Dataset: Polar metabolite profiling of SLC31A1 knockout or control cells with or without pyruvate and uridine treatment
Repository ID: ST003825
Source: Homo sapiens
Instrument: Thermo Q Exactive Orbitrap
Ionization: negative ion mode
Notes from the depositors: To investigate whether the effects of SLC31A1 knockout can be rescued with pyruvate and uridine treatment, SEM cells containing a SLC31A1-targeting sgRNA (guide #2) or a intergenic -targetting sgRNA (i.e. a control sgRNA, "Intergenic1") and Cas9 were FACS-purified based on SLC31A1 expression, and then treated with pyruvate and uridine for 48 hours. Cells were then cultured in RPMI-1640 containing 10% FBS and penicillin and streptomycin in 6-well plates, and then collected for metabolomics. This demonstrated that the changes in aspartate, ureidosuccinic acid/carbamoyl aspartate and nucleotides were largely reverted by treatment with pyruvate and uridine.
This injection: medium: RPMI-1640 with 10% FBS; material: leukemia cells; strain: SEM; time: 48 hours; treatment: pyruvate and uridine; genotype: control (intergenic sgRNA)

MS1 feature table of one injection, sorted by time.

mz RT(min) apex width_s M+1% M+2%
361.022 6.94 3.5e5 9 - -
518.963 6.94 3.5e5 14 23 -
123.056 6.94 3.4e5 24 - -
245.039 6.94 3.0e5 10 - -
173.029 6.94 2.8e5 16 - -
273.073 6.94 2.8e5 25 - -
205.035 6.94 2.3e5 19 - -
406.993 6.94 2.1e5 3 - -
122.007 6.94 2.0e5 18 - -
294.994 6.94 1.9e5 13 - -
237.125 6.94 1.3e5 51 - -
419.083 6.94 1.2e5 15 - -
381.970 6.94 1.1e5 17 - -
175.013 6.94 9.9e4 9 - -
425.004 6.94 9.6e4 7 - -
608.977 6.94 8.2e4 12 - -
363.095 6.94 7.8e4 7 - -
555.022 6.96 3.1e5 15 - -
319.987 6.96 3.1e5 18 - -
361.078 6.96 2.7e5 60 - -
298.003 6.96 1.4e5 24 - -
85.029 6.96 1.1e6 46 - -
122.085 6.96 1.0e6 15 - -
207.051 6.96 7.5e5 24 - -
71.014 6.96 6.0e5 7 - -
322.004 6.96 5.8e5 21 - -
319.067 6.96 5.2e5 20 - -
116.035 6.96 3.3e5 31 - -
139.999 6.96 2.4e5 15 - -
237.062 6.96 2.3e5 21 - -
73.029 6.96 2.2e5 24 - -
315.036 6.96 2.1e5 20 - -
125.007 6.96 1.7e5 57 - -
353.036 6.96 1.6e5 15 - -
146.025 6.96 1.4e5 16 - -
183.078 6.96 1.2e5 13 - -
371.062 6.96 1.1e5 16 - -
412.958 6.96 8.7e4 10 - -
273.025 6.96 7.5e4 6 - -
467.068 6.96 7.1e4 13 - -
557.020 6.98 1.2e5 14 - -
270.042 6.98 1.0e5 16 - -
152.996 6.99 2.6e5 16 - -
234.034 6.99 2.4e5 30 23 -
273.061 6.99 2.1e5 16 - -
335.016 6.99 2.1e5 24 - -
433.062 6.99 1.9e5 13 - -
503.049 6.99 1.4e5 15 - -
452.041 6.99 1.2e5 12 - -
157.014 6.99 1.1e5 18 - -
220.083 6.99 1.1e5 10 - -
266.060 6.99 9.6e4 15 - -
230.067 6.99 9.3e4 19 - -
102.028 6.99 8.5e4 7 - -
573.092 6.99 7.7e4 33 - -
296.476 6.99 7.3e4 4 - -
75.026 6.99 7.3e4 7 - -
343.067 7.01 1.2e5 24 - -
385.089 7.01 1.1e5 19 - -
193.035 7.01 3.1e5 49 - -
405.028 7.01 1.5e5 13 - -
124.040 7.01 1.2e5 15 - -
495.063 7.01 1.2e5 15 - -
329.052 7.01 9.1e4 7 - -
277.144 7.01 9.0e4 13 - -
250.065 7.03 1.5e5 21 - -
265.056 7.04 8.6e5 19 - -
275.997 7.04 7.5e5 18 - -
305.052 7.04 5.8e5 49 - -
215.020 7.04 4.9e5 34 - -
169.014 7.04 3.0e5 31 - -
228.997 7.04 2.9e5 22 23 -
109.041 7.04 2.6e5 42 - -
143.035 7.04 2.6e5 33 - -
307.067 7.04 2.4e5 21 - -
255.062 7.04 2.4e5 22 - -
263.041 7.04 2.3e5 28 - -
203.056 7.04 1.9e5 18 - -
197.031 7.04 1.8e5 15 - -
123.015 7.04 1.4e5 12 - -
292.011 7.04 1.4e5 17 - -
137.024 7.04 1.3e5 12 - -
276.044 7.04 1.3e5 19 - -
477.069 7.04 1.0e5 15 - -
320.070 7.04 9.7e4 6 - -
171.103 7.04 8.9e4 6 - -
378.970 7.04 8.5e4 9 - -
377.053 7.04 7.9e4 6 - -
227.202 7.04 7.4e4 10 - -
231.051 7.06 8.6e5 36 - -
150.002 7.06 4.5e5 24 - -
167.005 7.06 3.6e5 24 - -
136.040 7.06 2.7e5 61 - -
271.046 7.06 2.5e5 16 - -
349.078 7.06 1.6e5 34 - -
155.035 7.06 1.3e5 15 - -
241.035 7.06 1.1e5 7 - -
189.004 7.06 9.4e4 7 - -
178.044 7.06 9.3e4 6 - -
380.986 7.09 1.2e6 35 - -
